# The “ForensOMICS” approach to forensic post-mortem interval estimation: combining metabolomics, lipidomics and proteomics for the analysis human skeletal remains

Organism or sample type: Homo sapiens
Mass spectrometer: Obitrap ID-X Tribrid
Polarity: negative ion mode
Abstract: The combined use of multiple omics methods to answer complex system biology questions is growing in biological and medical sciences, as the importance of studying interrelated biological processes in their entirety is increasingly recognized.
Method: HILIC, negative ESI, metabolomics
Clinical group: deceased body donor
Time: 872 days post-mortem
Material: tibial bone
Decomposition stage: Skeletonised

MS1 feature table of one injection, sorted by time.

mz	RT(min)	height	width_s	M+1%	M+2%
568.360	1.81	2.9e5	9	-	-
717.366	1.81	2.5e5	8	32	-
695.409	1.81	2.1e5	6	-	-
439.266	1.81	2.0e5	8	-	-
516.186	1.81	2.0e5	8	-	-
451.228	1.81	1.9e5	6	-	-
444.310	1.81	1.8e5	11	-	-
358.992	1.81	1.4e5	8	-	-
561.414	1.81	1.4e5	9	-	-
407.201	1.81	1.2e5	6	-	-
382.295	1.81	1.2e5	8	-	-
610.358	1.81	1.1e5	11	-	-
565.336	1.81	1.1e5	10	-	-
565.160	1.81	1.1e5	6	-	-
527.393	1.81	9.0e4	5	-	-
567.387	1.81	8.5e4	10	-	-
391.295	1.81	8.5e4	9	-	-
457.279	1.81	8.1e4	6	-	-
609.147	1.81	7.9e4	2	-	-
497.173	1.81	2.3e5	6	-	-
446.326	1.81	2.2e5	10	-	-
577.409	1.81	2.0e5	6	46	-
531.157	1.81	1.9e5	5	-	-
655.413	1.81	1.7e5	5	47	-
683.508	1.81	1.6e5	11	50	-
400.907	1.81	1.5e5	6	-	-
557.155	1.81	1.4e5	4	-	-
623.401	1.81	1.3e5	6	-	-
541.160	1.81	1.3e5	5	-	-
405.224	1.81	1.2e5	10	-	-
549.341	1.81	1.1e5	10	-	-
426.263	1.81	9.7e4	11	-	-
377.002	1.81	9.5e4	9	-	-
566.343	1.81	7.7e4	5	-	-
543.350	1.81	6.7e4	6	-	-
625.411	1.82	2.1e5	4	-	-
653.174	1.82	1.7e5	7	-	-
833.399	1.82	1.7e5	6	67	-
473.173	1.82	1.6e5	6	-	-
714.423	1.82	1.6e5	8	-	-
